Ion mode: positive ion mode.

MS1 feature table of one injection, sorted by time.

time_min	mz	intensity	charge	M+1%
16.38	414.394	3.0e1	-	-
16.39	561.494	1.2e2	-	-
16.39	582.588	1.1e2	-	-
16.39	920.691	1.1e2	-	-
16.39	380.326	9.9e1	-	-
16.39	530.453	9.1e1	-	-
16.39	507.466	8.4e1	-	-
16.39	659.532	7.6e1	-	-
16.39	462.397	7.5e1	-	-
16.39	394.347	7.1e1	-	-
16.39	516.434	7.1e1	-	-
16.39	650.657	7.0e1	-	-
16.39	429.313	7.0e1	-	-
16.39	393.317	5.5e1	-	-
16.39	630.478	5.4e1	-	-
16.39	469.443	4.9e1	-	-
16.40	512.417	1.2e2	-	-
16.40	925.650	1.2e2	-	-
16.40	425.375	8.4e1	-	-
16.40	403.298	4.1e1	-	-
16.40	406.342	4.0e1	-	-
16.40	935.699	3.1e1	-	-
16.40	535.484	1.2e2	-	-
16.40	603.543	1.1e2	-	-
16.40	588.538	1.1e2	-	-
16.40	685.535	1.0e2	-	-
16.40	602.560	9.9e1	-	-
16.40	612.525	9.8e1	-	-
16.40	599.506	9.4e1	-	-
16.40	436.384	8.7e1	-	-
16.40	501.409	8.4e1	-	-
16.40	490.432	7.5e1	-	-
16.40	726.643	5.4e1	-	-
16.40	637.647	5.3e1	-	-
16.40	688.527	4.8e1	-	-
16.41	563.509	1.2e2	-	-
16.41	534.490	1.2e2	-	-
16.41	509.476	8.8e1	-	-
16.41	473.365	8.4e1	-	-
16.41	921.697	8.0e1	-	-
16.41	714.578	6.3e1	-	-
16.41	890.690	6.3e1	-	-
16.41	291.254	6.2e1	-	-
16.41	427.391	5.4e1	-	-
16.41	322.296	4.4e1	-	-
16.42	523.492	9.7e1	-	-
16.42	466.420	9.6e1	-	-
16.42	672.544	7.6e1	-	-
16.42	619.436	5.8e1	-	-
16.42	897.598	5.2e1	-	-
16.42	431.326	4.4e1	-	-
16.42	760.568	4.1e1	-	-
16.42	741.640	3.4e1	-	-
16.43	487.375	1.1e2	-	-
16.43	622.611	1.1e2	-	-
16.43	558.489	1.1e2	-	-
16.43	546.483	1.0e2	-	-
16.43	559.474	9.7e1	-	-
16.43	477.413	9.4e1	-	-
16.43	505.442	9.4e1	-	-
16.43	650.644	8.7e1	-	-
16.43	422.375	7.7e1	-	-
16.43	630.592	7.5e1	-	-
16.43	624.637	6.8e1	-	-
16.43	834.630	6.6e1	-	-
16.43	644.498	6.2e1	-	-
16.43	728.621	5.7e1	-	-
16.43	668.589	5.7e1	-	-
16.44	601.505	1.1e2	-	-
16.44	429.317	6.9e1	-	-
16.44	698.617	6.8e1	-	-
16.44	846.656	6.1e1	-	-
16.44	511.502	5.7e1	-	-
16.44	533.369	5.5e1	-	-
16.44	568.468	5.5e1	-	-
16.44	500.416	5.2e1	-	-
16.44	413.282	4.0e1	-	-
16.44	569.591	3.4e1	-	-
16.44	481.344	3.3e1	-	-
16.45	478.429	8.3e1	-	-
16.45	354.289	6.6e1	-	-
16.45	368.306	6.1e1	-	-
16.45	674.652	5.6e1	-	-
16.45	541.552	4.1e1	-	-
16.45	565.540	1.1e2	-	-
16.45	481.442	7.4e1	-	-
16.45	533.484	6.9e1	-	-
16.45	575.417	6.1e1	-	-
16.45	486.392	5.3e1	-	-
16.45	103.958	5.0e1	-	-
16.45	583.597	4.4e1	-	-
16.45	402.297	4.4e1	-	-
16.45	369.315	4.3e1	-	-
16.45	395.338	3.4e1	-	-
16.45	442.427	3.3e1	-	-
16.46	449.383	8.8e1	-	-
16.46	439.392	8.4e1	-	-
16.46	467.423	7.9e1	-	-
16.46	412.393	5.4e1	-	-
16.46	696.598	4.3e1	-	-
16.46	353.293	3.8e1	-	-
16.47	494.458	1.0e2	-	-
16.47	507.460	9.3e1	-	-
16.47	450.398	9.2e1	-	-
16.47	411.362	8.3e1	-	-
16.47	555.445	6.6e1	-	-
16.47	663.478	6.3e1	-	-
16.47	586.533	6.2e1	-	-
16.47	677.629	5.8e1	-	-
16.47	747.573	5.7e1	-	-
16.47	735.431	4.3e1	-	-
16.48	451.392	8.3e1	-	-
16.48	532.480	8.1e1	-	-
16.48	463.390	7.8e1	-	-
16.48	639.544	7.5e1	-	-
16.48	802.626	7.5e1	1	63
16.48	598.525	7.4e1	-	-
16.48	476.419	6.4e1	-	-
16.48	638.556	5.0e1	-	-
16.48	142.100	3.5e1	-	-
16.48	597.616	3.5e1	-	-
16.49	487.379	1.0e2	-	-
16.49	466.414	9.8e1	-	-
16.49	499.399	9.7e1	-	-
16.49	577.531	9.3e1	-	-
16.49	670.572	8.3e1	-	-
16.49	655.554	7.8e1	-	-
16.49	425.382	7.8e1	-	-
16.49	504.437	7.6e1	-	-
16.49	367.310	7.1e1	-	-
16.49	809.544	6.8e1	-	-
16.49	392.310	5.3e1	-	-
16.49	688.674	4.1e1	-	-
16.49	772.607	3.9e1	-	-
16.49	358.260	3.3e1	-	-
16.50	523.481	1.1e2	-	-
16.50	503.415	1.1e2	-	-
16.50	436.378	7.9e1	-	-
16.50	569.473	7.4e1	-	-
16.50	394.339	7.2e1	-	-
16.50	336.298	5.7e1	-	-
16.50	382.339	4.2e1	-	-
16.50	403.305	3.5e1	-	-
16.50	182.192	3.0e1	-	-
16.51	391.295	1.1e2	-	-
16.51	557.463	1.0e2	-	-
16.51	642.546	9.0e1	-	-
16.51	448.378	8.6e1	-	-
16.51	477.413	8.6e1	-	-
16.51	464.414	8.5e1	-	-
16.51	540.442	8.1e1	-	-
16.51	611.516	7.6e1	-	-
16.51	644.611	7.1e1	-	-
16.51	421.348	6.4e1	-	-
16.51	554.448	6.2e1	-	-
16.51	407.339	5.2e1	-	-
16.51	409.358	5.1e1	-	-
16.51	791.594	4.4e1	-	-
16.51	536.514	1.2e2	-	-
16.51	423.354	1.0e2	-	-
16.51	626.552	9.6e1	-	-
16.51	554.564	9.4e1	-	-
16.51	758.601	9.2e1	1	57
16.51	659.529	8.7e1	-	-
16.51	459.355	8.6e1	-	-
16.51	453.405	7.8e1	-	-
16.51	530.448	7.6e1	-	-
16.51	654.568	7.5e1	-	-
16.51	765.535	7.2e1	-	-
16.51	394.345	6.8e1	-	-
16.51	403.298	4.9e1	-	-
16.51	661.648	4.4e1	-	-
16.51	732.562	4.1e1	-	-
16.51	338.342	4.0e1	-	-
16.51	767.526	3.9e1	-	-
16.52	618.588	1.2e2	-	-
16.52	521.476	1.1e2	-	-
16.52	616.569	9.7e1	-	-
16.52	479.426	9.7e1	-	-
16.52	533.474	9.0e1	-	-
16.52	648.639	8.8e1	-	-
16.52	488.385	6.6e1	-	-
16.52	625.631	5.4e1	-	-
16.52	412.386	4.9e1	-	-
16.52	500.407	4.8e1	-	-
16.52	569.585	4.7e1	-	-
16.52	389.283	4.4e1	-	-
16.52	607.300	3.8e1	-	-
16.52	720.704	3.8e1	-	-
16.53	579.537	1.2e2	-	-
16.53	746.575	1.2e2	-	-
16.53	452.409	1.1e2	-	-
16.53	535.487	1.1e2	-	-
16.53	489.412	7.9e1	-	-
16.53	681.588	5.2e1	-	-
16.53	697.592	4.6e1	-	-
16.53	511.393	4.2e1	-	-
16.53	398.366	4.1e1	-	-
16.53	195.125	3.6e1	-	-
16.53	456.457	3.4e1	-	-
16.53	413.390	3.3e1	-	-
16.54	628.551	1.1e2	-	-
16.54	598.516	9.3e1	-	-
16.54	492.441	9.0e1	-	-
16.54	575.521	8.1e1	-	-
16.54	707.512	4.5e1	-	-
16.54	365.282	3.1e1	-	-
16.55	450.391	8.4e1	-	-
16.55	672.538	8.1e1	-	-
16.55	636.639	8.0e1	-	-
16.55	664.663	7.6e1	-	-
16.55	624.645	6.3e1	-	-
16.55	721.502	6.1e1	-	-
16.55	381.321	5.5e1	-	-
16.55	470.454	4.4e1	-	-
16.55	566.453	3.4e1	-	-
16.55	229.142	3.2e1	-	-
16.56	602.550	1.1e2	-	-
16.56	574.524	1.1e2	-	-
16.56	714.587	1.0e2	1	65
16.56	517.437	9.9e1	-	-
16.56	448.320	7.2e1	-	-
16.56	596.516	6.5e1	-	-
16.56	638.644	6.3e1	-	-
16.56	497.477	5.9e1	-	-
16.56	367.308	5.5e1	-	-
16.56	476.403	5.4e1	-	-
16.56	663.466	5.0e1	-	-
16.56	720.687	4.8e1	-	-
16.56	611.619	4.5e1	-	-
16.56	659.549	1.2e2	-	-
16.56	549.493	1.1e2	-	-
16.56	684.592	9.7e1	-	-
16.56	546.497	7.9e1	-	-
16.56	655.545	7.6e1	-	-
16.56	539.528	7.0e1	-	-
16.56	490.431	6.9e1	-	-
16.56	686.645	6.5e1	-	-
16.56	677.471	6.3e1	-	-
16.56	474.390	6.1e1	-	-
16.56	816.632	3.2e1	-	-
16.57	670.558	1.2e2	-	-
16.57	571.471	1.1e2	-	-
16.57	537.512	1.0e2	-	-
16.57	616.472	9.1e1	-	-
16.57	567.557	8.8e1	-	-
16.57	422.369	8.7e1	-	-
16.57	627.542	8.2e1	-	-
16.57	630.599	7.2e1	-	-
16.57	415.303	7.2e1	-	-
16.57	512.516	7.0e1	1	46
16.57	726.620	6.4e1	-	-
16.57	471.369	4.7e1	-	-
16.57	365.295	4.1e1	-	-
16.57	546.403	3.4e1	-	-
16.58	626.531	1.2e2	-	-
16.58	735.460	1.2e2	1	41
16.58	366.321	1.1e2	-	-
16.58	509.470	9.7e1	-	-
16.58	671.554	8.4e1	-	-
16.58	662.654	8.4e1	-	-
16.58	698.600	8.3e1	-	-
16.58	525.507	7.1e1	-	-
16.58	421.352	5.9e1	-	-
16.58	354.296	5.8e1	-	-
16.58	617.585	4.4e1	-	-
16.58	444.341	4.2e1	-	-
16.59	357.260	1.2e2	-	-
16.59	647.581	9.9e1	-	-
16.59	477.404	9.2e1	-	-
16.59	354.286	6.4e1	-	-
16.59	713.606	6.0e1	-	-
16.59	692.688	5.5e1	-	-
16.59	742.618	5.1e1	-	-
16.59	484.483	3.6e1	-	-
16.59	142.098	3.1e1	-	-
16.60	487.378	1.1e2	-	-
16.60	659.532	1.1e2	-	-
16.60	506.455	1.0e2	-	-
16.60	627.522	9.1e1	-	-
16.60	513.415	8.6e1	-	-
16.60	558.491	8.5e1	-	-
16.60	750.565	5.0e1	-	-
16.60	385.285	4.0e1	-	-
16.61	551.515	1.2e2	-	-
16.61	554.554	1.1e2	-	-
16.61	380.325	8.6e1	-	-
16.61	599.503	8.5e1	-	-
16.61	673.586	7.4e1	-	-
16.61	425.375	7.2e1	-	-
16.61	146.983	7.1e1	-	-
16.61	664.672	6.8e1	-	-
16.61	533.373	6.0e1	-	-
16.61	583.585	4.5e1	-	-
16.61	403.307	4.5e1	-	-
16.61	349.287	4.1e1	-	-
16.62	479.416	1.1e2	-	-
16.62	489.340	7.7e1	-	-
16.62	699.590	7.5e1	-	-
16.62	568.593	6.9e1	-	-
16.62	371.279	6.7e1	-	-
16.62	667.208	4.9e1	-	-
16.62	668.207	4.9e1	-	-
16.62	834.641	3.6e1	-	-
16.62	601.503	1.1e2	-	-
16.62	543.445	1.1e2	-	-
16.62	544.468	8.5e1	-	-
16.62	629.539	8.2e1	-	-
16.62	574.534	7.9e1	-	-
16.62	698.612	7.4e1	-	-
16.62	540.551	7.1e1	-	-
16.62	497.478	5.7e1	-	-
16.62	707.494	5.3e1	-	-
16.63	508.473	1.1e2	-	-
16.63	521.478	1.0e2	-	-
16.63	532.464	9.2e1	-	-
16.63	501.407	8.3e1	-	-
16.63	478.422	8.0e1	-	-
16.63	662.646	7.6e1	-	-
16.63	790.611	5.7e1	-	-
16.63	291.255	5.4e1	-	-
16.63	457.362	5.4e1	-	-
16.63	660.502	5.1e1	-	-
16.63	675.530	4.4e1	-	-
16.63	405.318	3.9e1	-	-
16.63	498.508	3.2e1	-	-
16.64	527.429	9.7e1	-	-
16.64	574.442	9.0e1	-	-
16.64	473.367	8.6e1	-	-
16.64	627.533	8.4e1	-	-
16.64	676.651	7.4e1	-	-
16.64	832.647	4.8e1	-	-
16.64	444.350	4.6e1	-	-
16.64	832.243	4.2e1	-	-
16.64	788.314	3.7e1	-	-
16.64	345.244	3.2e1	-	-
16.65	520.476	1.0e2	-	-
16.65	641.540	7.4e1	-	-
16.65	729.615	5.8e1	-	-
16.65	623.620	5.4e1	-	-
16.65	402.290	5.3e1	-	-
16.65	456.435	4.9e1	-	-
16.65	765.521	3.5e1	-	-
16.65	353.295	3.2e1	-	-
16.66	594.599	1.2e2	-	-
16.66	507.453	1.1e2	-	-
16.66	493.439	1.1e2	-	-
16.66	451.394	9.4e1	-	-
16.66	408.360	7.6e1	-	-
16.66	698.599	7.4e1	-	-
16.66	554.454	6.5e1	-	-
16.66	448.379	6.0e1	-	-
16.66	687.567	5.6e1	-	-
16.66	420.361	5.3e1	-	-
16.67	463.399	1.1e2	-	-
16.67	728.612	7.4e1	-	-
16.67	518.462	6.5e1	-	-
16.67	502.424	6.1e1	-	-
16.67	516.433	5.7e1	-	-
16.67	427.389	5.1e1	-	-
16.67	637.649	5.1e1	-	-
16.67	215.126	4.7e1	-	-
16.67	458.362	3.5e1	-	-
16.67	920.730	3.4e1	-	-
16.67	571.468	1.2e2	-	-
16.67	530.431	1.1e2	-	-
16.67	459.354	1.0e2	-	-
16.67	495.451	9.3e1	-	-
16.67	545.474	9.2e1	-	-
16.67	397.336	7.9e1	-	-
16.67	490.427	7.1e1	-	-
16.67	419.352	6.5e1	-	-
16.67	621.609	6.3e1	-	-
16.67	412.379	4.7e1	-	-
16.67	336.296	4.6e1	-	-
16.67	363.297	3.9e1	-	-
16.68	496.471	1.0e2	-	-
16.68	549.512	8.9e1	-	-
16.68	644.503	7.8e1	-	-
16.68	453.410	6.9e1	-	-
16.68	377.302	6.3e1	-	-
16.68	644.619	6.2e1	-	-
16.68	630.482	5.9e1	-	-
16.68	789.620	4.5e1	-	-
16.68	795.561	3.7e1	-	-
16.69	429.242	1.2e2	-	-
16.69	423.354	1.1e2	-	-
16.69	261.148	1.0e2	-	-
16.69	630.584	8.6e1	-	-
16.69	601.533	8.0e1	-	-
16.69	411.356	7.2e1	-	-
16.69	102.087	6.4e1	-	-
16.69	742.611	4.6e1	-	-
16.69	338.340	3.1e1	-	-
16.70	436.380	1.2e2	-	-
16.70	634.625	1.1e2	-	-
16.70	565.534	1.1e2	-	-
16.70	415.299	1.1e2	-	-
16.70	535.489	1.0e2	-	-
16.70	437.376	1.0e2	-	-
